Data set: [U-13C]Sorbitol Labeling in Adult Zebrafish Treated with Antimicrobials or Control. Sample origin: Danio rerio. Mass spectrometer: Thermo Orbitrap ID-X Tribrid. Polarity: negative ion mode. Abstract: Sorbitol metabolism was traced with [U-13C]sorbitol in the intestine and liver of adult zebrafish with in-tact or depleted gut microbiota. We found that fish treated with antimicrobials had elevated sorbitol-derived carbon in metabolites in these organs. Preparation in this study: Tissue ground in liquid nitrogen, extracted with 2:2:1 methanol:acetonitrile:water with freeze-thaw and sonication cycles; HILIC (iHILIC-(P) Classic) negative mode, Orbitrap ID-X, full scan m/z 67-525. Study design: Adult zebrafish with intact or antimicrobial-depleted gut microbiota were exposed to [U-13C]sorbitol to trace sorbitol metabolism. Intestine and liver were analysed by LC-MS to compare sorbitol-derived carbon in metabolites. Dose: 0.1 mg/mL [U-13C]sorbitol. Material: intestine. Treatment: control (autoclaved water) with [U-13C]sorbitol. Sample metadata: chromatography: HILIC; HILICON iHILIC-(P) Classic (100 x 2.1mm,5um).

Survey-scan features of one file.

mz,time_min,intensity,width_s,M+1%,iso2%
149.944,6.69,3.8e3,44,-,-
120.038,6.71,1.9e4,7,-,-
156.991,6.71,1.6e4,40,-,-
247.037,6.71,4.1e3,10,-,-
116.035,6.72,6.1e4,20,-,-
125.900,6.72,3.8e4,13,-,-
211.028,6.72,8.2e3,11,8,-
138.023,6.73,4.8e4,3,-,-
250.087,6.73,1.7e4,10,-,-
79.957,6.74,5.3e3,7,-,-
247.113,6.74,4.1e3,8,-,-
146.082,6.75,7.5e4,8,-,-
225.065,6.76,4.3e3,10,-,-
223.068,6.77,1.4e4,10,-,-
132.049,6.77,8.4e3,9,-,-
75.009,6.77,3.6e3,3,-,-
138.023,6.78,7.6e4,4,2,2
181.071,6.78,8.8e3,11,-,-
137.035,6.78,4.5e3,16,-,-
105.019,6.79,8.9e3,5,-,-
236.060,6.80,1.5e4,9,10,-
248.975,6.81,4.4e3,5,-,-
165.039,6.81,4.0e3,9,-,-
105.019,6.83,9.9e3,7,-,-
182.989,6.86,7.9e4,21,2,-
162.982,6.86,2.4e4,20,-,-
124.040,6.86,4.0e3,18,-,-
76.970,6.86,3.8e3,22,-,-
252.074,6.89,5.0e4,8,6,-
141.020,6.89,7.5e3,58,-,-
78.919,6.89,5.5e3,18,-,-
315.069,6.89,3.7e3,10,-,-
73.030,6.91,2.6e4,4,-,-
156.998,6.91,4.0e3,6,-,-
106.041,6.91,3.6e3,3,-,-
125.900,6.93,4.1e4,8,-,-
105.019,6.93,4.5e3,8,-,-
121.031,6.94,4.4e3,7,-,-
120.038,6.95,2.0e4,19,-,-
133.039,6.95,4.3e3,23,-,-
119.037,6.96,1.1e4,28,-,-
218.139,6.96,6.3e3,9,-,-
131.032,6.98,4.6e3,5,-,-
143.021,6.98,3.5e3,15,-,-
127.051,7.00,6.1e3,7,-,-
155.046,7.00,4.3e3,10,-,-
161.045,7.01,7.3e3,3,-,-
254.015,7.02,1.2e4,13,14,-
134.895,7.03,2.5e4,4,-,-
134.865,7.03,6.0e3,8,-,-
87.045,7.04,8.8e4,13,-,-
201.027,7.04,3.8e3,4,-,-
92.928,7.05,6.3e3,2,-,-
134.866,7.05,6.1e3,17,-,-
103.004,7.05,6.0e3,28,-,-
123.902,7.06,1.3e5,5,-,-
134.895,7.06,2.9e4,4,-,-
119.947,7.06,1.9e4,8,-,-
132.868,7.06,1.5e4,14,-,-
136.863,7.06,3.4e3,3,-,-
215.026,7.07,4.7e3,3,-,-
174.958,7.08,4.7e3,6,-,-
113.025,7.10,9.3e4,2,-,-
71.014,7.11,5.1e4,4,-,-
215.038,7.12,9.9e3,5,-,-
240.083,7.13,5.2e3,11,-,-
120.039,7.13,4.6e3,3,-,-
125.024,7.13,4.3e3,15,-,-
211.030,7.13,4.0e3,6,-,-
360.130,7.14,1.2e4,7,18,-
162.049,7.14,4.2e3,12,-,-
149.045,7.15,1.1e4,15,-,-
179.059,7.15,7.5e3,7,-,-
179.052,7.15,4.9e3,7,-,-
146.967,7.15,3.5e3,5,-,-
102.056,7.16,8.0e4,8,-,-
71.014,7.16,7.0e4,9,1,-
211.028,7.16,8.0e3,10,-,-
359.120,7.16,4.8e3,9,-,-
215.027,7.17,9.3e3,8,-,-
217.035,7.17,9.1e3,13,-,-
179.060,7.17,8.3e3,9,-,-
180.072,7.17,5.5e3,8,-,-
217.037,7.17,3.9e3,10,-,-
217.024,7.17,3.5e3,8,-,-
114.936,7.18,4.1e4,17,-,-
87.009,7.18,2.5e4,10,-,-
85.029,7.18,6.8e3,15,-,-
367.106,7.18,5.0e3,11,12,-
131.038,7.19,1.3e4,11,-,-
179.061,7.19,7.1e3,11,-,-
131.038,7.20,9.1e3,7,-,-
283.267,7.20,4.1e3,9,-,-
214.066,7.21,5.8e4,8,5,-
245.114,7.21,4.8e3,9,-,-
112.052,7.21,4.4e3,7,-,-
179.061,7.22,6.6e3,20,-,-
179.052,7.23,4.1e3,10,-,-
156.992,7.23,4.0e3,15,-,-
115.051,7.24,4.1e3,11,-,-
116.934,7.26,1.0e4,21,-,-
114.936,7.27,3.2e4,13,-,-
105.019,7.27,4.9e3,14,-,-
136.893,7.28,3.8e3,4,-,-
121.944,7.29,4.8e3,25,-,-
201.027,7.29,3.4e3,21,-,-
88.041,7.31,8.0e4,8,1,-
71.014,7.32,2.2e4,5,-,-
141.020,7.32,7.4e3,10,-,-
89.026,7.32,4.3e3,23,-,-
134.865,7.32,3.6e3,5,-,-
125.900,7.33,7.9e4,35,-,-
131.039,7.33,4.1e3,20,-,-
136.863,7.33,3.7e3,4,-,-
180.030,7.34,1.4e4,15,-,-
94.981,7.34,6.6e3,8,-,-
248.975,7.34,3.6e3,7,-,-
134.866,7.35,1.5e4,3,-,-
102.057,7.35,5.5e3,7,-,-
195.812,7.36,5.8e3,6,-,-
136.863,7.36,4.9e3,3,-,-
123.902,7.38,1.3e5,4,-,-
130.087,7.38,2.2e4,17,-,-
179.060,7.38,4.5e3,13,-,-
175.072,7.39,5.5e3,11,-,-
119.948,7.39,5.2e3,7,-,-
215.027,7.40,8.9e3,10,-,-
87.045,7.40,4.4e3,5,-,-
116.935,7.40,3.9e3,7,-,-
136.863,7.41,6.4e3,4,-,-
103.041,7.42,4.7e3,5,-,-
132.868,7.43,2.7e4,18,-,-
199.805,7.43,7.1e3,30,-,-
119.038,7.43,6.0e3,12,-,-
179.061,7.43,3.9e3,12,-,-
94.981,7.43,3.8e3,5,-,-
118.993,7.43,3.5e3,7,-,-
197.808,7.44,1.6e4,15,-,-
127.897,7.45,1.0e4,47,-,-
116.972,7.45,7.5e3,24,-,-
208.986,7.45,4.1e3,21,-,-
199.806,7.45,3.9e3,10,-,-
217.024,7.45,3.8e3,17,-,-
92.928,7.46,6.0e4,11,-,-
153.868,7.46,3.7e3,25,-,-
123.902,7.47,1.3e5,2,-,-
135.030,7.47,4.9e4,4,-,-
195.811,7.47,1.2e4,13,-,-
120.039,7.47,5.6e3,3,-,-
99.009,7.47,4.3e3,11,-,-
149.046,7.49,4.3e4,9,5,-
94.925,7.49,2.9e4,26,-,-
215.039,7.49,1.9e4,13,-,-
329.152,7.49,3.4e3,19,22,-
226.997,7.50,6.1e4,26,4,-
119.037,7.50,1.1e4,13,-,-
142.998,7.50,5.2e3,12,-,-
145.014,7.50,4.5e3,25,-,-
70.946,7.50,3.6e3,12,-,-
89.026,7.50,3.5e3,15,-,-
96.970,7.52,9.1e4,7,-,-
136.892,7.52,3.1e4,13,-,-
98.967,7.52,1.6e4,13,-,-
424.146,7.52,3.4e3,11,-,-
114.936,7.53,1.7e4,6,-,-
401.105,7.53,3.9e3,18,-,-
195.088,7.54,5.6e3,10,-,-
130.957,7.54,5.5e3,8,-,-
215.027,7.55,1.8e4,11,-,-
293.178,7.55,5.1e3,6,-,-
215.023,7.55,5.0e3,6,-,-
187.061,7.56,1.6e4,11,-,-
130.958,7.56,6.1e3,3,-,-
245.116,7.58,6.2e3,13,-,-
85.030,7.58,3.8e3,3,-,-
228.995,7.59,6.1e3,14,-,-
179.052,7.59,5.6e3,5,-,-
157.125,7.59,4.3e3,11,-,-
136.863,7.60,4.1e3,8,-,-
237.088,7.60,4.1e3,10,18,-
160.843,7.60,3.4e3,24,-,-
96.970,7.61,7.9e4,4,-,-
215.027,7.61,2.1e4,10,7,34
163.026,7.61,4.1e3,3,-,-
377.087,7.61,3.5e3,13,41,-
143.071,7.62,4.8e3,13,-,-
68.996,7.62,4.3e3,5,-,-
173.093,7.62,3.7e3,12,-,-
310.097,7.63,1.4e4,15,-,-
167.013,7.63,9.8e3,11,-,-
255.235,7.63,7.2e3,4,-,-
120.039,7.63,5.4e3,4,-,-
227.103,7.63,5.0e3,14,16,-
341.119,7.63,3.5e3,11,-,-
245.114,7.64,1.1e4,15,15,-
162.839,7.64,9.6e3,25,-,-
163.024,7.64,5.0e3,5,-,-
181.060,7.64,4.3e3,12,-,-
279.098,7.64,3.9e3,13,-,-
113.025,7.65,1.3e5,4,1,-
376.083,7.65,2.6e4,11,-,-
87.009,7.65,2.1e4,8,-,-
339.113,7.65,1.4e4,13,-,-
219.033,7.65,4.6e3,18,-,-
125.024,7.65,3.9e3,10,-,-
71.014,7.66,6.9e4,10,1,-
160.842,7.66,1.0e4,26,-,-
240.080,7.67,9.3e3,12,22,-
169.835,7.67,5.5e3,16,-,-
218.042,7.67,4.4e3,22,-,-
215.037,7.68,4.6e4,3,-,-
215.039,7.68,3.3e4,11,-,-
215.040,7.68,2.2e4,2,-,-
217.034,7.68,1.5e4,4,-,-
217.036,7.68,1.2e4,16,-,-
215.043,7.68,8.0e3,7,-,-
116.973,7.68,4.0e3,12,-,-
180.060,7.70,4.0e4,10,-,-
103.041,7.70,6.7e3,8,-,-
173.010,7.70,5.8e3,6,-,-
149.047,7.70,5.0e3,5,-,-
136.863,7.70,4.4e3,8,-,-
167.836,7.72,7.2e3,13,-,-
118.051,7.72,3.6e3,11,-,-
217.037,7.73,6.3e3,4,-,-
131.046,7.73,6.0e3,5,-,-
80.965,7.73,4.9e3,9,-,-
191.019,7.73,3.6e3,19,-,-
169.834,7.74,7.6e3,11,-,-
161.056,7.74,4.5e3,7,-,-
171.831,7.74,4.0e3,6,-,-
96.970,7.75,8.7e4,8,-,-
228.993,7.75,1.3e4,29,8,-
110.976,7.75,4.0e3,6,-,-
129.019,7.76,5.7e3,12,-,-
94.981,7.76,4.2e3,10,-,-
135.895,7.77,8.3e3,28,-,-
130.087,7.78,2.3e4,10,-,-
112.052,7.78,4.8e3,9,-,-
141.020,7.79,9.8e3,8,-,-
134.865,7.79,9.2e3,3,-,-
213.017,7.79,4.8e3,10,-,-
136.863,7.79,4.1e3,7,-,-
121.944,7.79,3.6e3,5,-,-
177.040,7.79,3.4e3,11,-,-
174.957,7.80,2.7e4,36,-,-
114.936,7.80,2.1e4,10,-,-
119.947,7.80,1.5e4,5,-,-
194.032,7.80,6.4e3,7,-,-
125.900,7.81,5.5e4,9,-,-
146.966,7.81,5.3e4,4,-,-
162.982,7.81,2.4e4,52,-,-
68.996,7.82,2.0e4,10,-,-
254.015,7.82,8.2e3,7,-,-
168.078,7.83,2.8e4,6,6,-
128.035,7.83,9.0e3,10,-,-
130.051,7.84,5.9e4,5,1,-
83.025,7.84,9.4e3,11,-,-
168.035,7.85,4.0e3,8,-,-
125.900,7.86,4.1e4,5,-,-
166.038,7.86,1.4e4,9,-,-
188.020,7.86,4.6e3,4,-,-
297.108,7.87,8.8e3,9,-,-
310.125,7.88,4.7e3,8,-,-
179.057,7.91,6.6e3,4,-,-
89.024,7.92,1.2e5,4,-,-
262.134,7.93,3.6e3,10,-,-
88.041,7.94,1.0e5,9,2,-
112.051,7.94,4.2e4,8,3,-
392.200,7.94,1.9e4,7,12,-
212.066,7.94,7.8e3,10,-,-
261.132,7.95,9.2e4,6,2,-
131.059,7.95,1.3e4,8,-,-
97.028,7.95,3.5e3,7,-,-
243.098,7.96,7.5e3,8,11,-
283.113,7.98,9.7e3,14,-,-
130.064,7.99,4.2e4,10,3,-
117.019,7.99,1.4e4,11,7,-
212.065,7.99,1.2e4,14,-,-
130.053,7.99,6.8e3,3,-,-
243.100,7.99,4.5e3,11,-,-
165.040,8.00,1.1e4,10,6,-
165.041,8.01,5.6e3,8,13,-
101.025,8.03,4.6e3,11,-,-
162.983,8.04,9.9e3,3,-,-
120.038,8.04,7.0e3,4,-,-
157.124,8.04,6.6e3,16,-,-
116.072,8.04,5.2e3,7,-,-
146.966,8.04,5.2e3,4,-,-
283.265,8.04,4.3e3,4,-,-
127.898,8.04,4.2e3,3,-,-
132.868,8.05,9.3e3,2,-,-
174.958,8.05,7.3e3,6,-,-
89.025,8.06,1.3e5,2,-,-
130.066,8.07,8.2e3,7,11,-
155.002,8.08,1.3e5,4,-,-
170.043,8.08,5.6e3,8,-,-
136.033,8.09,1.0e4,11,-,-
135.032,8.09,9.9e3,10,-,-
156.992,8.09,4.1e3,8,-,-
73.030,8.10,2.0e4,3,-,-
387.166,8.10,6.7e3,8,16,-
123.902,8.12,1.1e5,4,-,-
147.030,8.12,1.5e4,25,-,-
141.020,8.12,6.3e3,21,-,-
103.041,8.14,6.3e3,4,-,-
242.080,8.15,5.9e4,7,2,-
75.009,8.15,1.2e4,15,-,-
87.009,8.15,7.3e3,15,-,-
74.025,8.16,8.5e4,4,-,-
129.056,8.16,4.7e3,23,-,-
375.154,8.17,6.3e3,7,12,-
319.091,8.17,5.4e3,10,-,-
99.009,8.17,5.0e3,5,-,-
120.038,8.18,1.3e4,7,-,-
141.020,8.18,1.1e4,10,-,-
141.019,8.18,8.5e3,2,-,-
112.987,8.18,7.3e3,12,-,-
292.072,8.18,5.8e3,9,-,-
200.054,8.18,5.4e3,8,-,-
203.028,8.18,4.6e3,10,-,-
89.026,8.18,3.9e3,13,-,-
118.993,8.19,4.9e3,21,-,-
123.902,8.20,1.3e5,10,-,-
145.014,8.20,5.5e3,10,-,-
136.863,8.20,4.5e3,10,-,-
83.025,8.21,9.8e3,21,-,-
68.996,8.22,2.5e4,18,-,-
120.038,8.22,1.9e4,5,-,-
99.009,8.22,1.1e4,4,-,-
156.001,8.22,4.0e3,20,-,-
182.989,8.23,6.8e4,16,-,-
125.900,8.23,6.4e4,15,-,-
94.981,8.23,3.6e4,10,-,-
141.021,8.23,5.9e3,5,-,-
243.009,8.23,4.9e3,18,-,-
114.936,8.24,3.4e4,11,-,-
130.087,8.24,2.3e4,21,-,-
162.982,8.24,2.1e4,18,-,-
142.020,8.24,1.5e4,18,-,-
134.895,8.24,8.8e3,16,-,-
226.996,8.24,5.2e3,18,-,-
146.966,8.25,6.5e4,8,-,-
174.957,8.25,2.7e4,17,-,-
73.030,8.25,2.6e4,13,-,-
87.009,8.25,8.6e3,16,-,-
288.034,8.25,5.1e3,6,-,-
103.040,8.26,2.6e4,16,-,-
156.991,8.26,1.6e4,15,-,-
254.015,8.26,1.0e4,14,11,-
202.079,8.26,6.4e3,16,-,-
201.025,8.26,6.2e3,19,-,-
171.030,8.26,5.8e3,10,-,-
121.031,8.26,3.6e3,15,-,-
102.056,8.27,4.1e3,12,-,-
88.004,8.27,3.7e3,15,-,-
147.946,8.28,8.0e3,13,-,-
266.052,8.29,1.7e4,8,-,-
96.970,8.29,1.0e4,12,-,-
335.050,8.29,9.9e3,5,-,-
203.061,8.29,7.1e3,11,-,-
101.025,8.29,5.6e3,8,11,-
101.061,8.29,3.9e3,16,-,-
217.003,8.30,3.5e4,16,-,-
99.009,8.30,1.7e4,7,3,-
79.957,8.30,1.3e4,2,-,-
230.016,8.30,1.3e4,7,5,-
248.041,8.30,1.3e4,10,-,-
108.012,8.30,6.1e3,7,-,-
208.985,8.30,5.6e3,4,-,-
88.041,8.31,1.2e5,4,-,-
149.945,8.31,3.5e3,12,-,-
116.934,8.32,9.5e3,15,-,-
127.897,8.32,9.3e3,14,-,-
154.018,8.32,8.1e3,5,-,-
292.036,8.32,7.9e3,4,-,-
114.936,8.34,2.1e4,4,-,-
125.007,8.34,1.3e4,3,-,-
125.900,8.35,3.4e4,5,-,-
157.125,8.35,4.1e3,5,-,-
123.982,8.37,4.8e3,3,-,-
123.981,8.38,4.4e3,9,-,-
106.981,8.38,3.7e3,5,-,-
203.058,8.40,9.2e3,6,-,-
124.001,8.42,1.1e4,3,-,-
124.051,8.42,7.2e3,3,-,-
124.034,8.42,6.3e3,9,-,-
125.007,8.43,8.8e4,9,-,-
124.057,8.43,8.6e3,5,-,-
124.021,8.43,7.9e3,8,-,-
123.957,8.43,7.5e3,4,-,-
106.981,8.43,4.4e3,5,-,-
123.922,8.43,3.8e3,8,-,-
103.041,8.44,3.7e3,4,-,-
499.053,8.45,8.7e4,6,-,-
89.025,8.45,9.9e3,6,-,-
206.012,8.45,7.1e3,21,-,-
81.953,8.45,7.0e3,10,-,-
248.043,8.45,5.4e3,10,-,-
173.424,8.45,5.4e3,9,-,-
